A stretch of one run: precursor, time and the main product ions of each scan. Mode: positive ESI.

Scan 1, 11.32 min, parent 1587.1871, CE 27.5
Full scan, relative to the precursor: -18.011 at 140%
strong (>30%): 184.0739
medium (5-30%): 146.9821 185.0769 603.5388 625.5177 626.5239 749.5177 750.5248 808.5844 809.5904
weak (<5%): 604.5407 627.5317 751.5190 810.5903

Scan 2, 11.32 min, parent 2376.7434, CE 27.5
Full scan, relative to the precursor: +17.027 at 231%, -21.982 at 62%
strong (>30%): 184.0739 625.5212 626.5169 749.5135 808.5847 809.5916
medium (5-30%): 185.0768 198.0891 603.5411 604.5369 627.5266 750.5108 751.5095 811.8947

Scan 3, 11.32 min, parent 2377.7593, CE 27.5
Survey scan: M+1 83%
strong (>30%): 184.0738 625.5207 626.5177 749.5148 808.5897 809.5938
medium (5-30%): 198.0894 507.1877 603.5390 627.5292 750.5140 750.7825 786.6031 982.7422

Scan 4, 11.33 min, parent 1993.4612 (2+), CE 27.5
strong (>30%): 625.5182 626.5219 749.5094 808.5853 809.5908
medium (5-30%): 603.5369 627.5231 649.5197 750.5205 787.6157 810.5972 820.5889 1215.1924 2168.6628

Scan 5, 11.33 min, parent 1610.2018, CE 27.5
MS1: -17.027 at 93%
strong (>30%): 184.0739
medium (5-30%): 146.9819 447.1321 564.8056 625.5187 809.6102 1026.3848 1047.7946 1190.0908 1337.0118
weak (<5%): 124.9996 162.9558 585.4127 608.7834

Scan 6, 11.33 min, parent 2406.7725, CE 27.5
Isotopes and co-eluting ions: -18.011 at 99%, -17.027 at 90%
strong (>30%): 184.0737 603.5384 625.5197 626.5222 749.5114 808.5890 809.5883
medium (5-30%): 198.0891 465.2390 571.6637 627.5287 750.5180 938.9677 1608.4584

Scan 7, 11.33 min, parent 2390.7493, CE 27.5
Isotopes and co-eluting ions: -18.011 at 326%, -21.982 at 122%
strong (>30%): 184.0740 625.5178 626.5202 749.5090 808.5878
medium (5-30%): 198.0888 603.5361 649.5189 750.5159 751.5142 809.5866 1219.8215 1394.4847 2260.4307

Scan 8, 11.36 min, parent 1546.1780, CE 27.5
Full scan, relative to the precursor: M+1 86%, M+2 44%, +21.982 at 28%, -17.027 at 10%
strong (>30%): 184.0740
weak (<5%): 124.9999 760.5914 786.5989

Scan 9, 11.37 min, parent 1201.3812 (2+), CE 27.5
strong (>30%): 625.5185 749.5118 808.5847
medium (5-30%): 603.5368 604.5416 626.5219 750.5143 809.5885
weak (<5%): 198.0889 465.2397 469.2688

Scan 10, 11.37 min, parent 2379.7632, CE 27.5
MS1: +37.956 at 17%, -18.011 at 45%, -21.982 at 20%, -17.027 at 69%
strong (>30%): 184.0740 625.5187 749.5114 808.5817
medium (5-30%): 305.9754 603.5372 626.5243 650.5291 673.7928 750.5274 809.5933 933.2688 945.6964 1943.1187

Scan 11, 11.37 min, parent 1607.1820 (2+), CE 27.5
strong (>30%): 625.5191 626.5197 649.5085 749.5098 808.5848 809.5856
medium (5-30%): 603.5356 637.5200 638.5225 650.5245 750.5179 761.5182 821.5954 832.5887

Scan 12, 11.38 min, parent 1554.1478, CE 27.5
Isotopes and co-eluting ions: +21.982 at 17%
strong (>30%): 184.0740
weak (<5%): 125.0002 786.6052

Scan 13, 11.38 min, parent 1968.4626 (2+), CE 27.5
strong (>30%): 625.5166 749.5139 786.6020 808.5843 809.5892
medium (5-30%): 603.5365 604.5402 626.5276 750.5209 787.6094 800.6171 810.5938 817.1509 2223.1479

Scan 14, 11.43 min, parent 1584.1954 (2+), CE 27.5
strong (>30%): 502.3293 603.5352 625.5187 626.5257 749.5137 786.6060 798.6060 808.5842 809.5891
medium (5-30%): 604.5499 691.5449 750.5164 787.6093 810.5962

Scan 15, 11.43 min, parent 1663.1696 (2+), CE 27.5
strong (>30%): 625.5165 749.5118 808.5861 809.5881
medium (5-30%): 464.7992 540.0980 603.5370 626.5188 657.1985 750.5129 1186.6921 1350.9902 1826.2764

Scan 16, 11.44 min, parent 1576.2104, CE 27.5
strong (>30%): 184.0739 625.5195
medium (5-30%): 146.9822 185.0778 186.0784 603.5375 749.5131 808.5842
weak (<5%): 124.9999 587.6414 750.5087 788.6248 789.6148 1099.3809

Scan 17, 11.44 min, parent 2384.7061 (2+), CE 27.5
strong (>30%): 625.5179 749.5115 808.5850 809.5900
medium (5-30%): 388.8060 603.5403 626.5236 750.5216 810.5990 811.6065 812.5204 918.5599 1420.7074

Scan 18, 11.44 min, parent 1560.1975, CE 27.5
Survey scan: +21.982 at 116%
strong (>30%): 184.0738
medium (5-30%): 146.9821 185.0772
weak (<5%): 152.3309 157.8095 219.7346 230.4305 252.9226 418.9149 519.4420 537.5360 800.5132 871.0579 1218.0167

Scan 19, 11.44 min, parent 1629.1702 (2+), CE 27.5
strong (>30%): 625.5197 626.5194 749.5084 808.5863 809.5871
medium (5-30%): 393.8506 408.9838 604.5372 750.5156 772.5674 800.6229 952.9280 2494.9460 2678.8057

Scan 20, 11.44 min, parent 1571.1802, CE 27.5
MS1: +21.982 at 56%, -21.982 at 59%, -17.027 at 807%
strong (>30%): 184.0739
medium (5-30%): 146.9817 625.5214
weak (<5%): 185.0775 198.0893 356.4047 359.3125 359.3575 394.8689 554.2174 626.5178 763.8575 786.5969 916.0538

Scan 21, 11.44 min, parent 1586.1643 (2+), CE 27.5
strong (>30%): 625.5167 626.5258 749.5134 750.5192 808.5835 809.5880
medium (5-30%): 603.5403 604.5355 786.5991 787.6138 810.5929 1237.6993 1265.3760 1309.2699

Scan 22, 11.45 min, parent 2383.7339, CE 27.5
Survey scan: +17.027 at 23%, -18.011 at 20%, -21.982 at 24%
strong (>30%): 184.0735 625.5195 626.5233 749.5083 808.5861
medium (5-30%): 535.8972 603.5366 657.0861 724.8852 750.5129 809.5928 978.3983 1118.8372 1694.5258

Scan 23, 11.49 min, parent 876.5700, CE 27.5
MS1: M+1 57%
strong (>30%): 86.0967 146.9822 625.5184 749.5124
medium (5-30%): 603.5377 808.5861
weak (<5%): 91.9514 95.0859 184.0740 188.0094 465.2398

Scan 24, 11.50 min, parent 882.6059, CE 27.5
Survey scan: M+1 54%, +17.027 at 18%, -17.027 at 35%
strong (>30%): 91.9497 246.8267 802.6885 819.5353
medium (5-30%): 138.0451

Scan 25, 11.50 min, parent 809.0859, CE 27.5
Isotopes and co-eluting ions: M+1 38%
strong (>30%): 146.9823 625.5183
medium (5-30%): 86.0967 184.0739 603.5375 626.5209 749.5115
weak (<5%): 71.0857 81.0702 91.9494 95.0858 109.1016 465.2378 604.5412

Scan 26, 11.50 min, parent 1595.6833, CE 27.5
strong (>30%): 146.9822 184.0739 603.5359 625.5182 626.5222 749.5118 750.5150 808.5852 809.5888
medium (5-30%): 198.0896 604.5414
weak (<5%): 465.2408 627.5283 810.5891

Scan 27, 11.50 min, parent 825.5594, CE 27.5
strong (>30%): 184.0740
medium (5-30%): 86.0967 185.0774
weak (<5%): 162.9563

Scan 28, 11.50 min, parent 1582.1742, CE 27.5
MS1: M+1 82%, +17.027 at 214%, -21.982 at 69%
strong (>30%): 184.0740
medium (5-30%): 146.9821 591.5341 603.5441 613.5212 625.5190 626.5245 737.5081 749.5162 750.5164 796.5893 808.5880 1000.0004 1473.9597

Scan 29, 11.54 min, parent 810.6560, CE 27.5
strong (>30%): 184.0741
medium (5-30%): 86.0967
weak (<5%): 146.9824 185.0777

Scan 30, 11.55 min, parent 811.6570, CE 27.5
strong (>30%): 184.0740
medium (5-30%): 185.0775
weak (<5%): 86.0967 146.9822

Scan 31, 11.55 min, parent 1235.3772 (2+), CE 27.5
strong (>30%): 625.5180 749.5128 808.5839
medium (5-30%): 194.9168 221.5984 411.9281 603.5400 626.5278 650.5973 658.1026 750.5240 809.5912 1152.3295 2412.1921

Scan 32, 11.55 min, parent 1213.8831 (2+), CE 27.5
strong (>30%): 625.5187 626.5250 649.5257 749.5112 808.5856 809.5968
medium (5-30%): 603.5346 627.5264 648.5744 650.5283 651.5408 750.5070 832.5923 834.5923

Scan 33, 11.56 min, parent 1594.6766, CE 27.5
strong (>30%): 146.9822 625.5184 749.5112 808.5850
medium (5-30%): 184.0738 198.0894 603.5364 626.5209 750.5179 809.5863
weak (<5%): 465.2386 604.5397

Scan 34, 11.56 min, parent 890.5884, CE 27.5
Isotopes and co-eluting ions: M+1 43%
strong (>30%): 86.0968 91.9510 146.9821 184.0746 625.5179 808.5852
medium (5-30%): 137.9585 185.0785 370.1792 408.3676 514.5592 590.9305 603.5319

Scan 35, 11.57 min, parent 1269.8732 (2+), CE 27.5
strong (>30%): 625.5172 626.5245 749.5119 750.5127 808.5804
medium (5-30%): 250.8853 506.0881 538.5787 603.5423 675.5363 809.5837 1085.5951

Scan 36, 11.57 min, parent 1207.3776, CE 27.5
strong (>30%): 86.0968 91.9485 91.9549 146.9819 625.5186
medium (5-30%): 171.1269 173.8034 313.7695 376.0278 749.5043 759.5318 1021.9803

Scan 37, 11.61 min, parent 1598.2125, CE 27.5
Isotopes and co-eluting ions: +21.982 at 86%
strong (>30%): 184.0740
medium (5-30%): 185.0774
weak (<5%): 125.0002

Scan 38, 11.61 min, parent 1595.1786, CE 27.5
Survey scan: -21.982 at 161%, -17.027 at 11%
strong (>30%): 146.9823 184.0740 625.5194 626.5231 749.5105 808.5861
medium (5-30%): 198.0891 269.4897 436.7931 603.5403 604.5461 651.5380 750.5211 809.5934

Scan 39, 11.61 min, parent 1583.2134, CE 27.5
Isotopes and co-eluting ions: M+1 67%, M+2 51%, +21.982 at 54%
strong (>30%): 184.0739
medium (5-30%): 146.9815 185.0779
weak (<5%): 124.9999 186.0776 558.1793 614.5255 625.5177 626.5266 749.5328 1140.7642 1416.0260

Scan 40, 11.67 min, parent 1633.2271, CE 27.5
strong (>30%): 184.0740
medium (5-30%): 146.9823 185.0768 651.5304 675.5327
weak (<5%): 125.0000 198.0893 613.5176 625.5236 652.5375 676.5370 775.5295 799.5324 800.5298

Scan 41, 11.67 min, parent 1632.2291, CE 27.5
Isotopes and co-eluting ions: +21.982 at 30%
strong (>30%): 184.0739
medium (5-30%): 146.9824 613.5247 651.5407 675.5345
weak (<5%): 124.9995 198.0894 653.5585 775.5294 796.5877 799.5314 858.6010 1226.4750 1254.8479

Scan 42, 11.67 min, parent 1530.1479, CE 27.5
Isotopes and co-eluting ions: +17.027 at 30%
strong (>30%): 184.0740
weak (<5%): 220.5379 615.6977 786.6029 808.6810 933.2329

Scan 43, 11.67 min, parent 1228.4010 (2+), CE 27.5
strong (>30%): 184.0737 625.5211 651.5347 652.5352 775.5303 776.5308 834.6022
medium (5-30%): 603.5422 626.5225 629.5519 749.5242 808.5895 835.6063 2140.9006

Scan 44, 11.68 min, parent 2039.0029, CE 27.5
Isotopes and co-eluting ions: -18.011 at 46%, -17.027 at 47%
strong (>30%): 146.9822 184.0741 651.5316 675.5377 775.5272 834.6035
medium (5-30%): 198.0899 629.5534 652.5395 676.5340 678.5601 749.5208 858.6125 1144.1884

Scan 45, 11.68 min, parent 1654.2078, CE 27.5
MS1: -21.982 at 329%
strong (>30%): 184.0740
medium (5-30%): 146.9824 185.0776 186.0792 287.4397 651.5382 675.5406 676.5400 677.5464 775.5319 1219.7134
weak (<5%): 217.2246 236.7066 250.0510

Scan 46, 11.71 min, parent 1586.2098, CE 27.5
strong (>30%): 184.0739
weak (<5%): 125.0002 774.6055 812.6115

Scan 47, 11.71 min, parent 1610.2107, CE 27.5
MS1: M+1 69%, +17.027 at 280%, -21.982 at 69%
strong (>30%): 184.0739
weak (<5%): 124.9999 146.9819 198.0897 651.5385 774.6069

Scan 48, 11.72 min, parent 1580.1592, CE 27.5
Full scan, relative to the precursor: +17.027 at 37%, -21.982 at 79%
strong (>30%): 184.0739
medium (5-30%): 836.6261
weak (<5%): 124.9998 146.9818 651.5356 652.5378

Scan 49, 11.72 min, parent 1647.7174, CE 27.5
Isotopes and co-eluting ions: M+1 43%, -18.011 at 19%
strong (>30%): 184.0739
medium (5-30%): 146.9822 651.5346 652.5375 775.5276 776.5306 834.6022 835.6031
weak (<5%): 125.0001 198.0895 629.5522 630.5552 812.6232 836.6139

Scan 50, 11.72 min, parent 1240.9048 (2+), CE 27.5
strong (>30%): 651.5346 775.5272 834.6005
medium (5-30%): 629.5535 652.5374 675.5369 776.5305 835.6011
weak (<5%): 184.0734 198.0893 491.2557 625.5181 630.5637 676.5336

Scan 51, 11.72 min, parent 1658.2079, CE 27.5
strong (>30%): 146.9823 184.0738 651.5343 675.5362 775.5248 834.6009
medium (5-30%): 198.0897 629.5571 652.5405 653.5580 676.5472 799.5350 858.6027 1608.8647

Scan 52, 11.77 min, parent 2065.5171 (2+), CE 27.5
strong (>30%): 651.5344 652.5374 675.5347 775.5266 834.6008 835.6036
medium (5-30%): 629.5529 676.5397 776.5303 799.5266 800.5300 836.6074 858.6008 859.6078

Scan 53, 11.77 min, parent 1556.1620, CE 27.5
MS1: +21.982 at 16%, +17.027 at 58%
strong (>30%): 184.0739
weak (<5%): 124.9996 185.0778 812.6265 813.6255

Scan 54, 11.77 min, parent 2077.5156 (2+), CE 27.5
strong (>30%): 651.5344 652.5374 675.5346 676.5366 775.5275 799.5267 834.6008 835.6038 858.5991
medium (5-30%): 629.5549 653.5471 776.5294 800.5297 859.6027

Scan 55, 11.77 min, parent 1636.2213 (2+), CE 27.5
strong (>30%): 651.5358 652.5385 775.5270 776.5336 834.6021 835.5997
medium (5-30%): 528.3464 629.5522 653.5486 675.5376 799.5215 812.6204 813.6254 836.6122

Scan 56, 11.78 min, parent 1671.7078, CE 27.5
strong (>30%): 146.9822 184.0739 651.5347 652.5372 675.5341 676.5379 799.5246
medium (5-30%): 775.5270 776.5325 800.5326 834.5992 835.6041 858.5992 859.6060

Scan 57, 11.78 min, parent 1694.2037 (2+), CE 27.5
strong (>30%): 651.5338 675.5345 799.5272 834.6002 858.6001
medium (5-30%): 652.5350 653.5545 676.5402 775.5319 776.5327 801.5386 835.6058 836.6104 859.6068

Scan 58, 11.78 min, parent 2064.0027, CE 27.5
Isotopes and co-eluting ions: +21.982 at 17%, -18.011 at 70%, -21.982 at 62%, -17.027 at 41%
strong (>30%): 146.9822 651.5355 675.5338 775.5287 834.5991
medium (5-30%): 184.0739 198.0894 629.5541 652.5434 676.5419 776.5321 799.5328 858.6026 859.5980

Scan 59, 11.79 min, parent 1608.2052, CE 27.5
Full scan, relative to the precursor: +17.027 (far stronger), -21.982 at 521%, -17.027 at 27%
strong (>30%): 184.0739
medium (5-30%): 146.9825 198.0891 591.5364 613.5240 629.5469 651.5364 737.5104 775.5298 796.5954 834.6041
weak (<5%): 185.0762 421.8923 1471.4856

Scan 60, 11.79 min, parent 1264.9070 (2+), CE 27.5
strong (>30%): 651.5365 675.5336 676.5423 799.5284 858.6002
medium (5-30%): 652.5388 653.5524 775.5240 776.5272 800.5370 834.6049 835.6089 859.6038 2180.6033

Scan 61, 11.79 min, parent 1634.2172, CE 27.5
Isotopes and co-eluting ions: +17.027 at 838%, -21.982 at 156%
strong (>30%): 146.9822 184.0740 651.5336
medium (5-30%): 198.0895 625.5216 639.5355 652.5350 675.5372 676.5416 749.5119 775.5264 776.5309 834.5942 835.6082

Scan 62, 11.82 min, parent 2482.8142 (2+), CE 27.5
strong (>30%): 651.5341 675.5349 775.5260 799.5261 834.6002 858.6020
medium (5-30%): 507.0093 652.5397 676.5435 835.6005 859.6116 1174.0981 1648.1831 1902.1674

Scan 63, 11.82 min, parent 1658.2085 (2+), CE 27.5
strong (>30%): 651.5352 652.5385 675.5345 775.5276 834.6010 835.6023
medium (5-30%): 629.5512 653.5515 676.5344 776.5294 799.5269 800.5300 858.5965 859.6031

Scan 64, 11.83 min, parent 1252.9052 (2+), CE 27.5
strong (>30%): 651.5345 652.5374 675.5342 775.5280 799.5283 834.5999 858.5972
medium (5-30%): 629.5515 653.5554 676.5381 776.5306 800.5336 835.6015 859.6067

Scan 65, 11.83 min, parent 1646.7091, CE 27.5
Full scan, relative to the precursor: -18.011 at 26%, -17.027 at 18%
strong (>30%): 146.9822 651.5344 775.5269 834.6004
medium (5-30%): 184.0738 629.5522 652.5375
weak (<5%): 198.0896 491.2557 675.5291 776.5346 835.6028

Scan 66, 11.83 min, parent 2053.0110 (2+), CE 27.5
strong (>30%): 651.5349 775.5274 834.6013 835.6047
medium (5-30%): 629.5515 652.5380 675.5294 749.5135 776.5296 799.5342 808.5856 836.6121 858.6073 1646.1948

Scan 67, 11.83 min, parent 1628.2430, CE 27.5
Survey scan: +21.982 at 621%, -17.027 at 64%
strong (>30%): 184.0739
medium (5-30%): 146.9819 185.0776 186.0782 651.5370 834.6013
weak (<5%): 124.9998 198.0888 613.5206 629.5496 652.5434 775.5303 776.5301 814.6313

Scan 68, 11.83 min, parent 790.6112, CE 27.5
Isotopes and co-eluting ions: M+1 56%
strong (>30%): 184.0740
weak (<5%): 86.0967 91.9535 185.0775 186.0787

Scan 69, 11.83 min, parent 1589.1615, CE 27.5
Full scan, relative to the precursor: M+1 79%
strong (>30%): 184.0739
medium (5-30%): 185.0774
weak (<5%): 124.9998 507.3094

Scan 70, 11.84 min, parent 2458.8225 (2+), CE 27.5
strong (>30%): 651.5349 775.5283 834.6016
medium (5-30%): 629.5513 652.5405 675.5338 776.5334 796.5859 799.5339 808.5950 835.6066 836.6071 858.5945 4833.7349

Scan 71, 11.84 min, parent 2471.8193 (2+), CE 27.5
strong (>30%): 651.5357 652.5406 775.5294 834.6006 835.6025
medium (5-30%): 629.5543 653.5439 675.5382 776.5346 799.5276 836.6058 858.6000 859.6030 1647.2385

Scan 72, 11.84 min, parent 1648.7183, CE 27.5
strong (>30%): 184.0740
medium (5-30%): 146.9822 651.5350 652.5369
weak (<5%): 125.0002 198.0896 653.5410 775.5265 776.5302 812.6164 835.6035 836.6153

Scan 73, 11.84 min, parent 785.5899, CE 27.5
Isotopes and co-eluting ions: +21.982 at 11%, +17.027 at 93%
strong (>30%): 184.0739
medium (5-30%): 185.0774
weak (<5%): 86.0967 91.9495

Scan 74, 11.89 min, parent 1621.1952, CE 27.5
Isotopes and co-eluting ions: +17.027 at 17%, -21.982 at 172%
strong (>30%): 146.9822 184.0739 625.5192 626.5231 651.5342 652.5366 775.5326 776.5397 809.5959 834.6017
medium (5-30%): 629.5535 749.5233 750.5209 808.5888

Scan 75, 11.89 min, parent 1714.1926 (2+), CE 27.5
strong (>30%): 651.5355 775.5265 834.5991
medium (5-30%): 629.5549 652.5424 776.5316 799.5210 835.6072 858.5988 1414.0165 1651.9581 1932.3472 2069.8147 2946.4067

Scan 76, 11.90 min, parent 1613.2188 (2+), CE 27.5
strong (>30%): 651.5375 652.5428 775.5284 834.6023
medium (5-30%): 310.1919 665.5139 776.5316 800.6175 835.6009 836.6040 837.6102 1108.2214

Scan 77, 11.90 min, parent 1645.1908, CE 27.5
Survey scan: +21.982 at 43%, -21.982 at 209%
strong (>30%): 146.9826 184.0737 625.5240 651.5355 652.5411 675.5358 676.5376 775.5337 834.6013
medium (5-30%): 198.0895 649.5223 650.5212 835.0885 858.6025

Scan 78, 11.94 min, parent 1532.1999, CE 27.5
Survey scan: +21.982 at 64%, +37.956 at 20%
strong (>30%): 184.0740
medium (5-30%): 185.0776
weak (<5%): 125.0001

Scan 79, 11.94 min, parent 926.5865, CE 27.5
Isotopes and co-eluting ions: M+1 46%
strong (>30%): 86.0968 91.9523 146.9822 675.5339 799.5281
medium (5-30%): 75.0591 415.4537 653.5498 712.0453 760.3918 858.5978
weak (<5%): 192.0293 475.7791

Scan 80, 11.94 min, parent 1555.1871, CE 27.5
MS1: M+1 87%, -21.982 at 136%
strong (>30%): 146.9816 184.0732 537.5311 573.9525 629.5504 651.5385 652.5419 683.5007 709.5152 742.5816 896.0966 907.7311 931.4828
medium (5-30%): 315.3260

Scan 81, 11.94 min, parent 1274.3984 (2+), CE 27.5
strong (>30%): 651.5337 775.5250 834.6014
medium (5-30%): 491.2574 629.5536 652.5360 776.5302 835.6051 1740.0410 1756.3865 2472.4062
weak (<5%): 283.3935 296.7164 506.3589

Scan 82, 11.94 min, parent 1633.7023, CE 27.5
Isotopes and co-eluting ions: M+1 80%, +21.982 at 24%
strong (>30%): 146.9823 184.0741 651.5333 652.5394 775.5308
medium (5-30%): 489.2388 506.9096 616.2126 629.5572 674.4539 675.5361 834.6024 838.9474 1323.6296

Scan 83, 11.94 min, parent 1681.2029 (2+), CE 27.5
strong (>30%): 651.5346 652.5400 775.5280 834.5999 835.6038
medium (5-30%): 629.5537 653.5474 776.5351 836.6093 1185.4163 1646.1967 1670.0403 2323.1743 2652.5151

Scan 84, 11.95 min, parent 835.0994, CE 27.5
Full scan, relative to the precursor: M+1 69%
strong (>30%): 86.0967 146.9823 651.5347
medium (5-30%): 184.0745 491.2532 629.5536 652.5345 775.5256
weak (<5%): 71.0860 81.0704 91.9532 95.0858 109.1014 341.3030

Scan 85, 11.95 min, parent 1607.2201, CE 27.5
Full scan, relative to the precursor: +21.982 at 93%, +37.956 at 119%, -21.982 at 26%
strong (>30%): 184.0741
medium (5-30%): 146.9816 148.2001 158.5227 651.5347
weak (<5%): 120.0102 124.9995 129.0674

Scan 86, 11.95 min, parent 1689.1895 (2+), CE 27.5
strong (>30%): 651.5349 775.5284 776.5291 808.5858 834.6000 835.6122
medium (5-30%): 603.5364 652.5413 809.5853 858.6065 946.4933 1478.1553 2572.5652 2590.3530

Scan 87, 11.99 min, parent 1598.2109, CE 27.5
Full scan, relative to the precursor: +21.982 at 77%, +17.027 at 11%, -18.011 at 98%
strong (>30%): 184.0739
weak (<5%): 124.9996 786.6072

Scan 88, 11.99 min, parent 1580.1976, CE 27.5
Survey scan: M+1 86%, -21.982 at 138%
strong (>30%): 146.9824 563.5435 651.5336 709.5169 768.5897 775.5306 834.6061
medium (5-30%): 184.0736 198.0891 585.5262 629.5583 970.2238 1366.2324 1524.6703

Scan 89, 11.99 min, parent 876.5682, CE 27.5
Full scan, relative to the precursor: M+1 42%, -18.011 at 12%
strong (>30%): 86.0966 91.9522 146.9822 184.0738 625.5203 749.5118
medium (5-30%): 116.9647 238.0724 307.2625 427.8129 458.8515 603.5359 649.6742 808.5812

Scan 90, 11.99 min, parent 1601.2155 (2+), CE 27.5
strong (>30%): 651.5362 652.5435 775.5299 834.6013 1769.9486 1820.3828 2922.3953
medium (5-30%): 238.1255 319.9786 331.8360 500.1253 670.9303 762.6236 1237.4454

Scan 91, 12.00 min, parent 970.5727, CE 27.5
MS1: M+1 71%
strong (>30%): 91.9528 146.9823 651.5348 775.5206
medium (5-30%): 86.0968 199.0065 629.5497 690.6655 834.6019
weak (<5%): 287.2932

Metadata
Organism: Mus musculus
Instrument: Thermo Q Exactive Orbitrap
Material: blood plasma
Medium: linoleic acid-enriched diet
Treatment: dimethyl fumarate
This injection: diet: LA; chromatography: Reversed phase; Thermo Acclaim C30 (150 x 2.1mm,3um); sample source: Plasma
Data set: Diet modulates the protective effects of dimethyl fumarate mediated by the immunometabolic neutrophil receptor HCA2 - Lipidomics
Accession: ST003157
